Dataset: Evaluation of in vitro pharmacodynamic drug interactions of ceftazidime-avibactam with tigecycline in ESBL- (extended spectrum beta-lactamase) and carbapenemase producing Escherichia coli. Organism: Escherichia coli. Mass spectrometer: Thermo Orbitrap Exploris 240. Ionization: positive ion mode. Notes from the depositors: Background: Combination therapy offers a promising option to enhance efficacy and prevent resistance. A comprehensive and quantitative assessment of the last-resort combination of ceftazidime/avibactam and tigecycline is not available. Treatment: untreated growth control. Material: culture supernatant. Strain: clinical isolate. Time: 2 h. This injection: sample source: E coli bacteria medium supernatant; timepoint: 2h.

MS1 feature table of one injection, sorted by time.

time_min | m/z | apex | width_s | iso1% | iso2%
11.75 | 444.281 | 6.3e5 | 11 | - | -
11.77 | 299.100 | 6.5e6 | 9 | 12 | -
11.77 | 373.172 | 6.3e5 | 6 | 23 | -
11.77 | 294.707 | 6.3e5 | 8 | 38 | -
11.77 | 544.320 | 5.8e5 | 8 | 25 | -
11.78 | 416.160 | 2.3e6 | 6 | 19 | -
11.78 | 471.292 | 1.6e6 | 9 | 25 | -
11.82 | 88.039 | 6.5e5 | 6 | - | -
11.82 | 138.058 | 6.5e5 | 6 | - | -
11.82 | 441.209 | 5.4e5 | 7 | 25 | -
11.83 | 72.081 | 2.6e6 | 6 | - | -
11.83 | 134.045 | 2.4e6 | 6 | 6 | -
11.83 | 156.072 | 1.2e6 | 6 | - | -
11.83 | 634.319 | 5.4e5 | 13 | 37 | -
11.85 | 474.292 | 5.3e5 | 9 | 28 | -
11.86 | 90.055 | 2.8e6 | 5 | - | -
11.86 | 460.251 | 6.4e5 | 7 | 49 | -
11.88 | 156.080 | 1.8e6 | 8 | - | -
11.88 | 156.072 | 1.7e6 | 10 | - | -
11.88 | 526.298 | 9.4e5 | 10 | 29 | -
11.88 | 156.049 | 6.3e5 | 11 | - | -
11.89 | 294.167 | 4.4e6 | 12 | 17 | -
11.89 | 156.082 | 6.9e5 | 12 | - | -
11.91 | 275.184 | 2.2e6 | 9 | - | -
11.91 | 95.060 | 5.9e5 | 8 | - | -
11.92 | 163.071 | 1.3e6 | 6 | - | -
11.92 | 274.197 | 1.3e6 | 8 | - | -
11.92 | 70.064 | 9.4e5 | 10 | - | -
11.92 | 115.088 | 7.4e5 | 11 | - | -
11.92 | 280.149 | 6.6e5 | 9 | - | -
11.92 | 448.182 | 5.8e5 | 8 | - | -
11.92 | 274.174 | 5.7e5 | 8 | - | -
11.94 | 205.082 | 5.2e6 | 6 | 8 | -
11.94 | 235.119 | 4.3e6 | 10 | 12 | -
11.94 | 157.074 | 3.0e6 | 11 | 7 | 5
11.94 | 187.071 | 6.5e5 | 8 | - | -
11.94 | 178.059 | 6.4e5 | 15 | - | -
11.94 | 170.045 | 5.7e5 | 6 | - | -
11.95 | 175.144 | 3.2e6 | 6 | 11 | -
11.95 | 375.235 | 1.3e6 | 13 | 20 | -
11.95 | 254.127 | 9.8e5 | 9 | - | -
11.95 | 821.425 | 6.8e5 | 14 | 44 | -
11.99 | 411.217 | 4.8e6 | 15 | 44 | -
11.99 | 414.271 | 1.1e6 | 11 | 22 | -
11.99 | 498.303 | 8.4e5 | 7 | 26 | -
11.99 | 333.213 | 6.4e5 | 6 | - | -
12.00 | 469.277 | 1.6e6 | 7 | 17 | -
12.00 | 331.234 | 1.3e6 | 6 | 24 | -
12.00 | 450.246 | 6.0e5 | 7 | - | -
12.00 | 204.098 | 5.5e5 | 5 | - | -
12.02 | 491.355 | 6.5e6 | 5 | 22 | 4
12.02 | 61.546 | 7.6e5 | 8 | - | -
12.02 | 511.335 | 5.9e5 | 7 | 22 | 89
12.03 | 247.179 | 4.2e6 | 7 | 7 | 5
12.03 | 129.102 | 1.9e6 | 8 | - | -
12.03 | 84.079 | 1.1e6 | 8 | - | -
12.03 | 84.081 | 1.1e6 | 8 | - | -
12.03 | 84.080 | 8.4e5 | 7 | - | -
12.03 | 228.171 | 7.7e5 | 10 | - | -
12.03 | 504.248 | 5.4e5 | 13 | - | -
12.05 | 362.156 | 5.1e6 | 7 | 19 | -
12.05 | 491.198 | 8.4e5 | 6 | 16 | -
12.06 | 643.340 | 2.2e6 | 8 | 30 | -
12.08 | 423.224 | 1.2e6 | 7 | 28 | -
12.08 | 479.225 | 9.4e5 | 13 | - | -
12.12 | 118.086 | 4.5e6 | 6 | - | -
12.12 | 90.055 | 2.9e6 | 8 | 6 | -
12.12 | 104.071 | 2.2e6 | 7 | - | -
12.12 | 341.218 | 2.1e6 | 15 | 20 | -
12.12 | 259.092 | 2.0e6 | 9 | 14 | -
12.12 | 187.071 | 9.3e5 | 6 | - | -
12.12 | 574.319 | 5.9e5 | 7 | 19 | -
12.14 | 303.202 | 6.0e6 | 7 | 14 | -
12.14 | 226.082 | 4.3e6 | 7 | 9 | -
12.14 | 70.065 | 3.8e6 | 16 | - | -
12.14 | 446.261 | 1.2e6 | 19 | 22 | -
12.14 | 182.092 | 7.9e5 | 7 | - | -
12.16 | 136.589 | 9.5e5 | 6 | - | -
12.17 | 118.086 | 4.2e6 | 7 | - | -
12.17 | 104.071 | 2.2e6 | 4 | - | -
12.17 | 314.182 | 6.1e5 | 11 | 27 | -
12.19 | 586.319 | 6.4e5 | 7 | 32 | -
12.19 | 528.288 | 6.2e5 | 6 | 20 | -
12.20 | 317.218 | 4.3e6 | 8 | 13 | -
12.20 | 558.251 | 9.3e5 | 7 | 25 | -
12.20 | 449.188 | 8.4e5 | 7 | 23 | -
12.20 | 333.192 | 5.8e5 | 6 | 30 | -
12.22 | 86.096 | 4.8e6 | 12 | - | -
12.22 | 90.055 | 2.9e6 | 9 | - | -
12.22 | 193.082 | 6.8e5 | 6 | - | -
12.22 | 388.255 | 5.3e5 | 7 | - | -
12.23 | 150.058 | 3.6e6 | 28 | - | -
12.23 | 373.171 | 1.2e6 | 7 | 22 | -
12.23 | 328.185 | 1.0e6 | 6 | 20 | -
12.25 | 436.208 | 2.1e6 | 13 | 47 | -
12.25 | 274.127 | 5.5e5 | 7 | - | -
12.28 | 547.367 | 4.2e6 | 6 | 24 | -
12.28 | 72.079 | 1.2e6 | 8 | - | -
12.29 | 275.184 | 6.9e6 | 8 | 9 | -
12.29 | 400.230 | 3.8e6 | 9 | 17 | -
12.29 | 217.082 | 1.8e6 | 6 | 14 | -
12.29 | 68.547 | 9.1e5 | 8 | - | -
12.29 | 175.119 | 6.7e5 | 7 | - | -
12.29 | 234.108 | 6.3e5 | 6 | - | -
12.31 | 257.075 | 7.5e5 | 6 | - | -
12.31 | 296.169 | 6.8e5 | 10 | - | -
12.31 | 361.219 | 6.0e5 | 8 | - | -
12.33 | 274.124 | 7.9e5 | 9 | - | -
12.33 | 170.092 | 6.1e5 | 11 | - | -
12.36 | 322.187 | 5.9e6 | 7 | 17 | -
12.36 | 118.086 | 4.4e6 | 6 | - | -
12.37 | 407.229 | 5.6e6 | 6 | 18 | 3
12.37 | 695.341 | 1.9e6 | 15 | 85 | -
12.37 | 561.780 | 9.2e5 | 11 | - | -
12.37 | 221.624 | 5.2e5 | 6 | - | -
12.39 | 365.185 | 1.4e6 | 6 | 17 | -
12.39 | 421.186 | 1.1e6 | 6 | 15 | -
12.39 | 442.241 | 7.8e5 | 6 | 15 | -
12.39 | 310.187 | 6.8e5 | 6 | 22 | -
12.39 | 110.071 | 5.3e5 | 9 | - | -
12.40 | 460.313 | 5.2e6 | 8 | 25 | -
12.40 | 343.209 | 6.3e5 | 6 | - | -
12.40 | 388.230 | 5.7e5 | 7 | - | -
12.43 | 136.589 | 1.7e6 | 3 | - | -
12.43 | 767.404 | 1.2e6 | 7 | - | -
12.43 | 384.206 | 5.6e5 | 8 | - | -
12.43 | 345.224 | 5.4e5 | 7 | - | -
12.45 | 362.156 | 2.9e6 | 6 | 15 | -
12.45 | 227.114 | 1.9e6 | 8 | 12 | -
12.45 | 497.259 | 1.1e6 | 11 | 38 | -
12.45 | 241.082 | 1.1e6 | 6 | 11 | -
12.45 | 542.256 | 1.1e6 | 6 | - | -
12.45 | 226.155 | 1.0e6 | 8 | - | -
12.45 | 299.085 | 1.0e6 | 6 | - | -
12.45 | 553.198 | 6.6e5 | 4 | - | -
12.45 | 133.584 | 5.6e5 | 8 | - | -
12.45 | 339.179 | 5.4e5 | 7 | - | -
12.47 | 257.124 | 1.7e6 | 9 | 20 | -
12.47 | 161.128 | 1.1e6 | 7 | - | -
12.47 | 267.158 | 1.0e6 | 10 | - | -
12.47 | 429.245 | 8.6e5 | 11 | 18 | -
12.47 | 525.770 | 7.8e5 | 14 | - | -
12.47 | 556.320 | 5.8e5 | 8 | 30 | -
12.48 | 278.664 | 1.7e6 | 7 | 31 | -
12.50 | 70.064 | 6.7e5 | 8 | - | -
12.51 | 294.181 | 5.9e6 | 6 | 16 | -
12.51 | 273.169 | 2.2e6 | 6 | - | -
12.51 | 175.119 | 1.8e6 | 6 | - | -
12.51 | 137.091 | 8.3e5 | 7 | - | -
12.51 | 129.102 | 6.1e5 | 11 | - | -
12.51 | 449.188 | 5.4e5 | 6 | - | -
12.53 | 378.151 | 2.0e6 | 6 | 16 | -
12.53 | 191.066 | 1.6e6 | 6 | 8 | -
12.54 | 118.086 | 4.1e6 | 7 | - | -
12.54 | 491.355 | 1.4e6 | 6 | 28 | -
12.54 | 490.250 | 6.4e5 | 7 | - | -
12.54 | 420.222 | 6.0e5 | 12 | - | -
12.54 | 268.163 | 5.8e5 | 8 | - | -
12.56 | 382.172 | 7.7e5 | 7 | 17 | -
12.56 | 84.081 | 6.5e5 | 10 | - | -
12.57 | 228.171 | 4.3e6 | 7 | 12 | -
12.57 | 247.179 | 3.1e6 | 7 | 9 | -
12.57 | 90.055 | 2.9e6 | 15 | - | -
12.57 | 72.079 | 1.4e6 | 7 | - | -
12.57 | 147.113 | 1.1e6 | 11 | - | -
12.57 | 129.102 | 9.4e5 | 6 | - | -
12.57 | 61.546 | 6.0e5 | 8 | - | -
12.59 | 372.224 | 6.4e6 | 7 | 19 | -
12.59 | 217.082 | 4.0e6 | 6 | 10 | -
12.59 | 235.092 | 2.4e6 | 6 | - | -
12.59 | 403.230 | 1.2e6 | 6 | 18 | -
12.59 | 338.193 | 5.4e5 | 6 | - | -
12.59 | 317.218 | 5.3e5 | 12 | - | -
12.60 | 517.772 | 1.9e6 | 7 | 62 | -
12.60 | 562.278 | 1.6e6 | 10 | 55 | -
12.60 | 303.202 | 1.2e6 | 8 | 14 | -
12.60 | 348.140 | 7.0e5 | 10 | - | -
12.62 | 400.230 | 6.2e5 | 8 | 19 | -
12.65 | 192.087 | 2.5e6 | 7 | 7 | -
12.65 | 148.060 | 1.1e6 | 10 | - | -
12.65 | 299.100 | 1.0e6 | 9 | 13 | -
12.65 | 373.172 | 8.3e5 | 6 | - | -
12.65 | 291.097 | 5.8e5 | 6 | - | -
12.67 | 415.212 | 7.9e5 | 7 | 37 | -
12.67 | 462.183 | 5.2e5 | 6 | - | -
12.68 | 425.262 | 3.1e6 | 14 | 19 | -
12.68 | 157.108 | 1.1e6 | 6 | - | -
12.70 | 188.176 | 3.6e6 | 6 | 10 | -
12.70 | 334.180 | 1.6e6 | 9 | 34 | -
12.70 | 532.267 | 9.7e5 | 10 | 64 | -
12.70 | 386.240 | 7.6e5 | 8 | 20 | -
12.71 | 395.204 | 1.5e6 | 7 | 16 | -
12.71 | 483.243 | 8.9e5 | 16 | 48 | -
12.71 | 245.113 | 7.4e5 | 9 | - | -
12.71 | 456.724 | 7.0e5 | 8 | - | -
12.71 | 171.149 | 5.5e5 | 8 | - | -
12.73 | 386.132 | 1.1e6 | 8 | - | -
12.73 | 727.888 | 8.0e5 | 16 | 88 | -
12.73 | 247.140 | 7.0e5 | 6 | - | -
12.73 | 519.260 | 6.6e5 | 13 | 56 | -
12.73 | 485.235 | 5.6e5 | 14 | 52 | -
12.74 | 411.224 | 6.6e6 | 8 | 21 | 2
12.74 | 329.193 | 7.3e5 | 8 | - | -
12.76 | 90.055 | 2.5e6 | 8 | - | -
12.77 | 226.155 | 5.3e6 | 7 | 11 | -
12.77 | 245.163 | 2.9e6 | 7 | 11 | 5
12.77 | 70.064 | 1.8e6 | 7 | - | -
12.77 | 506.245 | 1.1e6 | 5 | 26 | -
12.77 | 303.112 | 7.3e5 | 7 | - | -
12.77 | 61.042 | 5.9e5 | 7 | - | -
12.79 | 122.586 | 1.2e6 | 8 | - | -
12.79 | 487.324 | 6.6e5 | 6 | - | -
12.79 | 385.196 | 5.9e5 | 12 | 45 | -
12.80 | 333.213 | 5.6e6 | 8 | 14 | -
12.80 | 407.196 | 2.5e6 | 7 | 19 | -
12.80 | 235.092 | 1.7e6 | 8 | 14 | -
12.80 | 227.139 | 6.3e5 | 20 | - | -
12.82 | 421.186 | 2.4e6 | 6 | 17 | -
12.82 | 271.104 | 6.9e5 | 6 | - | -
12.82 | 625.809 | 5.9e5 | 13 | 62 | -
12.83 | 72.081 | 2.7e6 | 9 | - | -
12.83 | 367.197 | 1.6e6 | 6 | 22 | -
12.83 | 267.109 | 1.3e6 | 8 | 12 | -
12.83 | 532.283 | 9.1e5 | 7 | 19 | -
12.83 | 262.140 | 8.0e5 | 7 | 23 | 17
12.85 | 393.180 | 6.5e5 | 6 | - | -
12.87 | 590.788 | 7.5e5 | 11 | 59 | -
12.87 | 212.067 | 7.1e5 | 6 | - | -
12.90 | 245.077 | 1.2e6 | 6 | 9 | -
12.90 | 258.145 | 6.0e5 | 7 | - | -
12.91 | 416.748 | 6.9e5 | 8 | 39 | -
12.93 | 118.086 | 4.1e6 | 36 | - | -
12.93 | 386.215 | 2.3e6 | 6 | 12 | -
12.93 | 374.215 | 1.4e6 | 5 | 14 | -
12.94 | 310.187 | 4.3e6 | 5 | 14 | -
12.94 | 227.114 | 1.4e6 | 6 | 9 | -
12.94 | 278.153 | 9.7e5 | 4 | - | -
12.94 | 221.077 | 7.6e5 | 6 | - | -
12.96 | 158.092 | 3.8e6 | 3 | - | -
12.96 | 285.203 | 1.6e6 | 5 | 16 | -
12.97 | 70.065 | 3.9e6 | 26 | - | -
12.97 | 72.081 | 2.9e6 | 12 | 7 | -
12.97 | 175.113 | 2.4e6 | 8 | - | -
12.97 | 175.110 | 1.0e6 | 7 | - | -
12.99 | 399.238 | 2.4e6 | 9 | 16 | -
12.99 | 364.135 | 7.9e5 | 6 | - | -
13.00 | 523.342 | 5.2e6 | 5 | 15 | -
13.00 | 130.097 | 1.8e6 | 7 | - | -
13.00 | 697.453 | 1.7e6 | 5 | 36 | -
13.00 | 355.251 | 1.0e6 | 5 | - | -
13.00 | 180.135 | 9.8e5 | 7 | - | -
13.00 | 60.056 | 8.0e5 | 6 | - | -
13.00 | 371.212 | 6.8e5 | 6 | - | -
13.02 | 157.108 | 2.1e6 | 8 | 5 | -
13.02 | 197.101 | 1.0e6 | 8 | - | -
13.02 | 228.416 | 5.3e5 | 6 | - | -
13.03 | 175.124 | 4.1e6 | 7 | - | -
13.03 | 175.151 | 1.3e6 | 4 | - | -
13.03 | 175.111 | 1.2e6 | 6 | - | -
13.03 | 175.088 | 1.0e6 | 7 | - | -
13.03 | 175.128 | 9.3e5 | 6 | - | -
13.03 | 512.294 | 8.3e5 | 6 | 27 | -
13.03 | 112.087 | 6.6e5 | 8 | - | -
13.07 | 70.065 | 4.2e6 | 13 | 5 | -
13.07 | 171.149 | 8.8e5 | 6 | - | -
13.08 | 633.338 | 6.2e5 | 9 | 40 | -
13.10 | 285.084 | 1.6e6 | 8 | 11 | -
13.10 | 421.186 | 5.9e5 | 7 | - | -
13.11 | 86.096 | 4.5e6 | 8 | - | -
13.13 | 401.214 | 1.1e6 | 5 | 20 | -
13.13 | 416.225 | 8.9e5 | 9 | - | -
13.13 | 201.111 | 8.1e5 | 5 | - | -
13.13 | 429.245 | 7.0e5 | 7 | 25 | -
13.13 | 204.134 | 5.5e5 | 5 | - | -
13.14 | 131.129 | 5.6e6 | 5 | 8 | -
13.14 | 311.173 | 9.5e5 | 4 | - | -
13.17 | 244.165 | 6.5e6 | 17 | 13 | 3
13.17 | 72.081 | 3.1e6 | 9 | - | -
13.17 | 372.224 | 6.8e5 | 11 | - | -
13.17 | 84.079 | 6.1e5 | 6 | - | -
13.17 | 569.760 | 6.0e5 | 7 | 52 | -
13.17 | 474.256 | 5.8e5 | 8 | - | -
13.17 | 427.709 | 5.8e5 | 8 | 38 | -
13.19 | 103.123 | 2.3e6 | 3 | - | -
13.19 | 272.172 | 1.9e6 | 20 | - | -
13.19 | 303.112 | 1.9e6 | 5 | 13 | -
13.19 | 479.724 | 9.8e5 | 8 | 45 | -
13.19 | 256.645 | 7.3e5 | 6 | - | -
13.19 | 569.777 | 7.2e5 | 8 | 23 | -
13.19 | 475.262 | 6.1e5 | 8 | - | -
13.19 | 373.232 | 5.6e5 | 8 | 45 | -
13.22 | 72.081 | 2.9e6 | 11 | - | -
13.22 | 512.282 | 1.3e6 | 8 | 22 | -
13.24 | 481.316 | 1.0e6 | 4 | - | -
13.25 | 213.098 | 1.2e6 | 9 | 10 | -
13.25 | 69.070 | 9.6e5 | 7 | - | -
13.25 | 161.128 | 7.5e5 | 4 | - | -
13.25 | 286.151 | 6.2e5 | 6 | - | -
13.27 | 225.127 | 6.1e6 | 12 | 10 | -
13.27 | 70.065 | 2.7e6 | 6 | - | -
13.27 | 346.208 | 2.7e6 | 8 | 16 | -
13.27 | 371.232 | 1.6e6 | 11 | 13 | -
13.27 | 87.093 | 1.0e6 | 12 | - | -
13.27 | 104.120 | 6.8e5 | 14 | - | -
13.27 | 284.171 | 6.2e5 | 20 | - | -
13.28 | 153.133 | 7.0e6 | 5 | - | -
13.28 | 477.270 | 6.2e5 | 6 | - | -
13.30 | 148.110 | 3.3e6 | 9 | - | -
13.30 | 136.106 | 2.0e6 | 8 | - | -
13.30 | 101.107 | 9.5e5 | 10 | - | -
13.30 | 131.083 | 6.3e5 | 9 | - | -
13.31 | 173.128 | 7.5e5 | 12 | - | -
13.31 | 317.193 | 7.1e5 | 8 | - | -
13.31 | 228.416 | 6.8e5 | 9 | - | -
13.31 | 132.090 | 6.0e5 | 8 | - | -
13.33 | 439.218 | 4.1e6 | 7 | 23 | -
13.33 | 147.088 | 1.2e6 | 6 | - | -
13.33 | 373.208 | 6.5e5 | 7 | - | -
13.35 | 147.109 | 2.8e6 | 8 | - | -
13.35 | 358.208 | 1.8e6 | 11 | 15 | -
13.35 | 130.089 | 9.0e5 | 7 | - | -
13.35 | 149.119 | 7.6e5 | 10 | - | -
13.35 | 228.418 | 6.2e5 | 11 | - | -
13.35 | 467.224 | 6.2e5 | 6 | - | -
13.36 | 277.139 | 2.4e6 | 6 | 12 | -
13.36 | 86.094 | 1.7e6 | 6 | - | -
13.36 | 542.293 | 1.5e6 | 10 | 31 | -
13.36 | 147.108 | 1.4e6 | 9 | - | -
13.36 | 147.119 | 1.0e6 | 8 | - | -
13.36 | 130.082 | 7.2e5 | 6 | - | -
13.38 | 396.237 | 9.5e5 | 6 | 39 | -
13.38 | 131.118 | 6.6e5 | 346 | - | -
13.39 | 333.213 | 6.1e6 | 7 | 16 | -
13.39 | 375.224 | 4.4e6 | 7 | 20 | -
13.39 | 70.065 | 3.1e6 | 6 | - | -
13.39 | 459.267 | 8.9e5 | 6 | - | -
13.41 | 490.250 | 3.8e6 | 6 | 20 | -
13.41 | 557.303 | 2.8e6 | 8 | 22 | -
13.41 | 262.140 | 2.3e6 | 6 | 13 | -
13.41 | 331.209 | 1.5e6 | 8 | 20 | -
13.41 | 148.110 | 1.5e6 | 6 | - | -
13.41 | 86.098 | 1.1e6 | 10 | - | -
13.41 | 86.099 | 8.4e5 | 7 | - | -
13.41 | 388.219 | 6.6e5 | 12 | - | -
13.41 | 695.829 | 6.3e5 | 17 | 59 | -
13.42 | 86.097 | 3.2e6 | 4 | - | -
13.42 | 72.081 | 2.7e6 | 6 | - | -
13.42 | 218.150 | 2.3e6 | 7 | 12 | -
13.42 | 569.777 | 7.3e5 | 9 | 91 | -
13.42 | 376.219 | 7.0e5 | 8 | - | -
13.44 | 507.277 | 3.0e6 | 10 | 44 | -
13.44 | 494.308 | 9.0e5 | 11 | - | -
13.45 | 695.328 | 9.8e5 | 15 | 38 | -
13.47 | 662.312 | 6.5e5 | 18 | 72 | -
13.47 | 247.658 | 6.1e5 | 9 | - | -
13.47 | 205.118 | 6.0e5 | 6 | - | -
13.47 | 539.773 | 5.3e5 | 7 | 42 | -
13.48 | 258.145 | 9.1e5 | 6 | 11 | -
13.48 | 241.031 | 5.4e5 | 6 | - | -
13.50 | 150.058 | 2.9e6 | 10 | - | -
13.50 | 249.045 | 2.3e6 | 6 | - | -
13.50 | 245.038 | 9.6e5 | 6 | - | -
13.50 | 278.651 | 6.2e5 | 7 | 19 | -
13.51 | 285.203 | 3.2e6 | 8 | 12 | -
13.51 | 304.161 | 1.7e6 | 6 | 12 | -
13.53 | 90.055 | 2.3e6 | 29 | - | -
13.53 | 304.174 | 7.8e5 | 6 | - | -
13.53 | 143.105 | 6.7e5 | 7 | - | -
13.58 | 213.098 | 6.0e6 | 6 | 8 | -
13.58 | 690.312 | 1.1e6 | 11 | 78 | -
13.58 | 526.243 | 7.5e5 | 10 | 48 | -
13.59 | 72.081 | 2.7e6 | 8 | - | -
13.59 | 251.192 | 7.0e5 | 11 | 41 | -
13.61 | 276.166 | 2.8e6 | 6 | 12 | -
13.61 | 501.376 | 1.4e6 | 10 | 25 | 4
13.61 | 290.146 | 1.1e6 | 6 | 10 | -
13.61 | 289.187 | 9.1e5 | 8 | - | -
13.61 | 467.225 | 5.3e5 | 6 | 28 | -
13.62 | 397.256 | 2.9e6 | 9 | 20 | -
13.62 | 427.709 | 1.3e6 | 11 | 38 | -
13.65 | 115.086 | 1.2e6 | 5 | 17 | -
13.65 | 281.134 | 5.4e5 | 6 | - | -
13.67 | 72.081 | 2.7e6 | 6 | - | -
13.67 | 104.070 | 1.8e6 | 34 | - | -
13.67 | 360.199 | 9.9e5 | 6 | 13 | -
13.67 | 247.153 | 8.7e5 | 6 | - | -
13.67 | 354.177 | 8.6e5 | 6 | - | -
13.67 | 243.109 | 7.0e5 | 8 | - | -
13.67 | 409.753 | 6.7e5 | 10 | 38 | -
13.67 | 267.109 | 6.1e5 | 6 | - | -
13.68 | 276.155 | 2.2e6 | 6 | 11 | -
13.71 | 150.058 | 2.9e6 | 20 | - | -
13.71 | 90.055 | 2.3e6 | 5 | - | -
13.71 | 421.212 | 6.5e5 | 12 | 35 | -
13.73 | 115.086 | 6.4e6 | 7 | 6 | -
13.73 | 490.250 | 2.3e6 | 6 | 24 | -
13.75 | 70.065 | 6.1e6 | 33 | 4 | -
13.75 | 129.102 | 3.8e6 | 5 | - | -
13.75 | 72.081 | 2.8e6 | 8 | - | -
13.75 | 481.316 | 8.2e5 | 6 | 24 | -
